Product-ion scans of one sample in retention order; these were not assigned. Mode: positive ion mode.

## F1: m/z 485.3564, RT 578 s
485.3568:100%
119.0079:28%
482.5475:11%
313.2844:10%
133.0221:9%
482.1905:8%
482.2661:8%
177.1018:8%
226.9572:8%
279.1916:7%
467.2578:7%
363.1662:6%
465.3595:6%
482.4167:6%
316.8503:5%
427.2976:5%
191.1882:5%

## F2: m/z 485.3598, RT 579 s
485.3588:100%
104.9903:14%
90.9779:7%
411.3423:6%
313.2625:6%
471.8542:6%
426.2737:5%
415.2807:5%
113.1350:5%
175.1305:5%
465.3738:5%
483.5457:5%
249.1025:4%
340.2322:4%
483.4370:4%
119.0095:4%
310.2657:4%
337.9949:4%

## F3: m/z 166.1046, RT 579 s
124.0861:100%
149.0931:5%
83.0601:4%
125.0748:4%

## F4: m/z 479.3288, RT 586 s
479.3217:100%
98.9823:13%
311.1257:12%
158.9604:11%
256.2923:10%
228.2016:9%
98.9644:9%
97.0924:9%
124.9366:9%
267.1726:9%
311.1584:9%
330.1968:8%
421.2087:8%
168.0776:7%
460.9954:7%
240.1224:7%
284.3320:7%
228.0693:6%

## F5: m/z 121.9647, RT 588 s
121.9657:100%
122.0945:8%

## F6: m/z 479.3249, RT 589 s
479.3238:100%
98.9827:25%
476.4734:7%
124.9333:6%
241.0954:6%
226.9535:6%
476.9947:6%
284.2605:6%
435.3543:6%
436.3867:6%
261.8303:5%
305.8211:4%
333.3034:4%
477.2226:4%
477.2785:4%
240.2718:4%
439.0863:4%
427.2322:3%

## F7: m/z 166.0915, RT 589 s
124.0857:100%
125.0707:27%
125.0868:14%
151.0100:6%
84.0415:6%
149.0743:6%
148.0803:5%
149.0913:4%

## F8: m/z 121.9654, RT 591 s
121.9646:100%
98.9472:1%

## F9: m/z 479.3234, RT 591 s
479.3249:100%
98.9839:19%
477.3026:14%
338.8054:10%
476.3113:8%
412.3397:8%
350.9842:7%
200.2033:7%
432.3257:7%
310.3086:6%
343.2384:6%
124.9365:6%
226.2219:6%
267.1659:5%
171.0103:5%
244.9259:5%
272.9709:5%
420.2577:5%

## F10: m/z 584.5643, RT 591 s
584.5674:100%
582.3801:35%
567.5539:24%
298.3097:21%
566.5554:17%
280.3067:17%
581.5927:12%
548.5272:12%
582.8711:12%
119.0962:10%
371.0977:9%
126.1387:9%
456.9008:9%
559.8378:8%
580.9119:8%
180.1499:8%
178.1243:7%
254.1325:7%

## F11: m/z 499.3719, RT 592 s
499.3695:100%
133.0253:22%
497.3757:13%
117.0942:13%
496.5618:13%
150.0898:12%
378.2016:9%
247.2036:9%
175.1437:8%
497.5806:8%
204.9834:7%
262.9224:7%
372.3299:7%
458.3484:7%
133.0014:7%
496.2424:7%
165.0917:6%
497.2278:6%

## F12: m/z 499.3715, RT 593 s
499.3732:100%
133.0209:16%
497.2442:16%
457.3461:10%
497.3442:9%
496.5596:7%
497.5675:6%
457.3002:5%
87.0438:5%
132.9893:5%
137.0105:5%
457.0047:5%
496.3236:5%
377.1877:4%
458.3583:3%
485.2459:3%
293.0413:3%
338.7904:3%

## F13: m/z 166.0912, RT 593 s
124.0857:100%
83.0615:8%
148.0883:6%
125.0686:6%
125.0870:5%

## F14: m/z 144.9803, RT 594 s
121.9652:100%
144.9812:35%
131.9602:12%

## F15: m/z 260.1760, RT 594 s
175.0605:100%
90.9750:44%
258.2723:34%
147.0652:31%
147.0144:22%
84.0889:21%
188.0695:21%
217.1309:21%
130.0629:20%
173.0923:19%
202.0730:16%
192.9871:16%
221.0347:15%
137.1080:14%
177.0622:14%

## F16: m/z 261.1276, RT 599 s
175.0700:100%
259.2741:48%
166.0852:37%
151.1259:35%
177.1103:33%
192.9678:31%
213.9729:27%
221.1481:27%
126.0220:25%
207.0499:25%
219.1829:24%

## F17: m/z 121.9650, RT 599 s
121.9649:100%
108.0749:2%

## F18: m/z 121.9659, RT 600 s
121.9650:100%
94.0683:1%

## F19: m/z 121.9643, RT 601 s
121.9651:100%
80.9394:1%
79.0525:1%

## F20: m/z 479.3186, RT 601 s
98.9834:100%
240.0587:40%
364.9480:39%
311.1364:37%
142.9385:32%
116.9926:31%
423.1754:31%
300.1648:30%
255.2760:26%
432.3307:25%
124.9386:23%
411.0094:23%
477.2827:23%
323.6698:22%
308.9565:20%
440.2613:20%
413.9818:17%

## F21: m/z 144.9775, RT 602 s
121.9652:100%
144.9810:34%
131.9605:11%

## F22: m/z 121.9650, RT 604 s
121.9648:100%
83.0593:1%

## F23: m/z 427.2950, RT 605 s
90.9748:100%
254.9877:48%
193.0655:46%
208.9093:41%
290.0881:39%
367.0615:37%
299.1384:33%

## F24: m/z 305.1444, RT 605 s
190.0201:100%
147.0143:70%
212.2293:59%
247.1237:57%
252.0875:57%
177.0835:52%
91.0526:48%
213.2357:48%
258.0088:41%

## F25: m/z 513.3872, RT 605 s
513.3935:100%
511.3242:32%
510.5779:27%
148.0467:26%
306.1891:26%
469.3103:26%
511.5609:24%
452.9692:23%
226.9562:21%
281.9884:21%
421.8615:21%
374.9756:20%
510.5012:20%
443.1595:20%
80.9446:18%
147.0376:18%
254.2471:18%
368.9691:18%

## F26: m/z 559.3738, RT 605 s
559.3821:100%
515.3086:17%
311.2850:14%
557.4954:12%
557.3614:11%
175.0946:9%
188.1067:9%
513.3909:9%
216.1011:9%
516.3112:8%
125.0853:8%
299.8954:8%
333.3198:8%
524.5772:8%
297.0248:7%
133.0835:7%
532.3890:7%
123.0865:7%

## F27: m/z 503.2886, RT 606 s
503.2820:100%
457.2714:21%
501.3271:17%
500.9589:12%
127.1554:12%
173.0180:9%
501.4909:8%
333.1773:8%
412.2755:8%
184.8851:6%
220.1659:6%
369.9955:6%
437.1949:5%
445.3773:5%
460.9966:5%
500.5250:5%

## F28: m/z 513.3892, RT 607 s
513.3879:100%
510.5892:21%
147.0368:18%
344.1573:16%
466.1252:15%
239.0601:13%
319.0069:12%
333.1494:12%
256.2645:11%
163.0138:10%
75.0299:9%
101.0575:9%
98.9844:8%
443.1998:8%
276.9412:8%
291.2746:8%
411.2709:8%
457.3301:8%

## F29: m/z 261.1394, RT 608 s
90.9761:100%
175.0617:98%
188.1250:72%
191.0238:56%
192.0001:54%
176.0549:46%
188.0908:40%

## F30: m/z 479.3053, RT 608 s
124.9391:100%
98.9812:98%
353.0658:84%
435.3618:82%
437.3061:80%
347.2553:61%
368.0881:61%
437.3706:61%
281.3044:59%
155.1804:57%
272.9613:55%
340.9626:55%
201.0946:50%
147.0025:48%
336.9434:48%
477.4259:48%
175.0307:45%
287.2714:45%

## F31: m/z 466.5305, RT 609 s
466.5339:100%
423.3477:8%
464.3021:7%
150.1291:7%
380.1837:7%
203.1007:6%
334.8084:6%
81.0703:6%
375.1728:5%
239.1365:5%
329.0345:5%
400.9800:5%
226.0456:4%
286.0146:4%
425.3000:4%
347.1123:4%
270.3112:4%
233.0800:3%

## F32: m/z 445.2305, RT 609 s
445.2361:100%
443.3349:65%
443.2951:52%
380.9874:6%
399.2307:6%
303.2331:5%
336.3639:5%
385.2867:5%
425.3158:5%
419.2182:4%

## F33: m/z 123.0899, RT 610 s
123.0914:100%
107.0605:9%
83.0630:9%
108.0696:8%
84.0831:7%

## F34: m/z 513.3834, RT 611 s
133.0229:100%
167.0717:48%
283.1764:47%
283.2554:42%
161.1348:41%
383.2578:41%
332.9732:38%
232.9988:35%
511.2607:35%
511.0384:32%
243.9411:31%
464.9566:31%
89.0595:30%
396.0976:28%
467.2896:27%
507.8054:27%
510.5660:25%
177.1103:23%

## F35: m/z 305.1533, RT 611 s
305.1570:100%
212.2360:13%
303.1377:10%
190.0153:7%
303.3145:6%
213.2529:5%
251.1408:5%
168.0345:5%
303.2355:4%
170.0268:4%
91.0353:4%
236.9911:3%
104.0073:3%
122.0169:3%
151.0077:2%

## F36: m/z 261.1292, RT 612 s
261.1299:100%
175.0622:17%
90.9742:13%
134.0820:5%
220.1619:5%
147.0459:4%
174.0542:4%
245.1339:4%
218.1568:4%
219.1594:4%
124.0867:4%

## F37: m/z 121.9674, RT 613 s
121.9652:100%
95.0580:4%

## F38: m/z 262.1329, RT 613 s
260.1700:100%
262.1342:90%
146.0663:52%
124.0846:39%
178.9961:33%
139.9701:30%

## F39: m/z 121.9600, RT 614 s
103.9563:100%

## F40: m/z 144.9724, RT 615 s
121.9650:100%
131.9607:12%

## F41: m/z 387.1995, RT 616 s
387.1994:100%
385.2577:28%
385.3000:20%
341.1976:16%
385.2190:15%
158.9699:10%
328.2661:9%
316.9288:8%
322.3868:8%
270.2485:7%
323.6549:7%
321.1464:6%

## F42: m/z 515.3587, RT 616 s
515.3560:100%
512.3724:10%
80.9492:9%
399.0399:9%
513.3680:8%
369.2203:8%
375.0648:8%
512.4568:8%
232.0925:7%
312.9358:7%
182.8653:6%
513.4884:5%
512.5103:5%
218.9159:5%
513.3122:4%
288.9105:4%

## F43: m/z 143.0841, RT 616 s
121.9656:100%
131.9594:11%
101.0718:11%
127.0778:8%
123.9702:7%
102.0537:7%
85.0349:6%
101.1050:5%

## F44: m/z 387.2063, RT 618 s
387.2015:100%
341.1966:30%
385.2838:27%
385.2550:21%
385.2170:14%
342.2052:10%
272.0128:9%
344.2490:9%
385.3508:9%
385.4177:9%
273.0976:8%
318.9831:8%
342.9531:7%
228.0806:7%
384.4204:7%
371.2265:6%

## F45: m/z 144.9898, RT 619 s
121.9652:100%
131.9600:12%

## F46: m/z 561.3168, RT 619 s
559.3835:100%
559.5169:48%
85.0394:11%
282.2742:11%
255.2314:10%
119.0482:10%
516.3201:9%
499.8626:8%
310.3197:8%
492.9982:8%
343.2012:7%
505.3235:7%
558.3879:7%
436.3812:6%
513.3785:6%
515.3118:6%
457.2800:5%
541.3964:5%

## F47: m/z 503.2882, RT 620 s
503.2833:100%
501.3265:13%
457.2762:11%
298.7502:7%
152.9503:7%
238.9763:6%
501.5016:6%
458.3110:4%
184.0328:4%
214.1138:4%
189.9344:4%
361.1291:4%
500.3966:3%

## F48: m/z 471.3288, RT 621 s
471.3314:100%
468.5457:11%
175.1532:9%
469.3123:8%
170.0286:7%
289.1472:7%
402.0053:6%
451.3582:6%
419.0526:6%
450.3981:6%
178.9931:5%
304.9743:5%
468.4149:5%
162.0618:4%
398.9769:4%

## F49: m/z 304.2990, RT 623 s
304.2967:100%
168.0349:19%
151.0089:17%
302.3071:16%
146.0615:14%
260.1163:11%
170.0276:11%
266.2052:11%
212.2393:10%
219.0584:9%
258.0111:9%
91.0496:8%
190.0194:7%
87.9778:6%

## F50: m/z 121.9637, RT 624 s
121.9650:100%
122.0929:6%
121.0888:2%
121.9309:1%
122.0189:1%

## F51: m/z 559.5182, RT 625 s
559.5168:100%
537.5566:2%
556.3899:2%
557.3992:2%
226.9521:2%
457.2710:2%
446.0904:2%
358.2371:2%
473.2730:2%
339.9160:2%
184.0750:2%
143.0774:2%
393.2120:2%
457.3337:2%
556.8931:2%
90.9770:2%
556.5112:2%
123.0882:1%

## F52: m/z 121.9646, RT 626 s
121.9658:100%
80.9381:2%

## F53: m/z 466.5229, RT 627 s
285.0249:100%
152.9698:92%
240.2772:77%
219.1103:62%
242.2807:62%
239.1532:54%
294.8216:51%
446.9516:51%
449.3330:51%
270.3206:49%
407.2346:49%
233.0326:46%
296.9729:46%

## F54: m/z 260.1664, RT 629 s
260.1628:100%
90.9778:31%
188.0719:31%
175.0662:29%
122.9799:8%
192.9690:8%
200.1071:6%
217.1145:6%

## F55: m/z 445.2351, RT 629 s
445.2413:100%
443.2978:32%
188.0491:8%
333.9472:8%
180.0610:7%
343.2076:6%
399.2144:4%
439.5244:4%

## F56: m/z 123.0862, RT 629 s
83.0575:100%

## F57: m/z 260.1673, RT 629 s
90.9765:100%
260.1672:77%
79.0510:14%
175.0408:13%
177.9049:12%
188.0681:10%
182.9778:9%

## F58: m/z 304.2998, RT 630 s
304.2964:100%
113.0632:22%
302.3374:18%
185.0952:14%
212.2343:13%
243.0548:13%
163.0012:12%
285.0600:11%
302.3112:11%
169.0346:8%
168.0340:8%

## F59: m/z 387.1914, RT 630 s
385.2563:100%
385.2915:90%
385.3733:35%
339.2011:32%
341.1899:32%
317.2021:30%
385.1805:28%
304.9874:27%
323.1743:25%
176.1063:24%
148.9332:22%
342.1868:22%
345.0101:22%

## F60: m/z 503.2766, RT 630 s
503.2817:100%
501.3399:23%
457.2803:9%
379.7896:8%
458.2945:7%
438.1864:6%
500.5226:6%
153.0876:6%
501.5156:6%
137.0982:5%
437.2345:5%
461.0252:5%
252.9633:5%
264.0047:5%
460.9799:4%
322.9996:4%
461.2877:4%

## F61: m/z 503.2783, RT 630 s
501.3419:100%
501.3672:87%
458.2440:77%
300.1248:57%
336.2901:45%
464.3946:43%
457.2465:42%
387.9830:40%
500.3500:40%
353.2361:38%
501.3039:36%
190.0189:34%
233.0157:34%
399.2123:32%
251.0593:30%

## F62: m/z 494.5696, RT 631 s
494.5663:100%
453.3018:10%
123.1122:9%
492.9781:9%
158.9620:7%
269.1866:7%
272.9464:7%
137.1299:6%
455.3421:6%
489.7866:6%
298.8261:5%
303.9474:5%
492.5537:5%
241.2770:5%
492.1401:4%
242.2814:4%

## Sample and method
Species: Homo sapiens
Mass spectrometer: maXis
Study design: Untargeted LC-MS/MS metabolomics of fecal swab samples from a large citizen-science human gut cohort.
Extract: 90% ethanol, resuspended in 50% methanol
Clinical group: unhealthy (not otherwise specified)
Material: feces
Study: AmericanGut3K dataset
MassIVE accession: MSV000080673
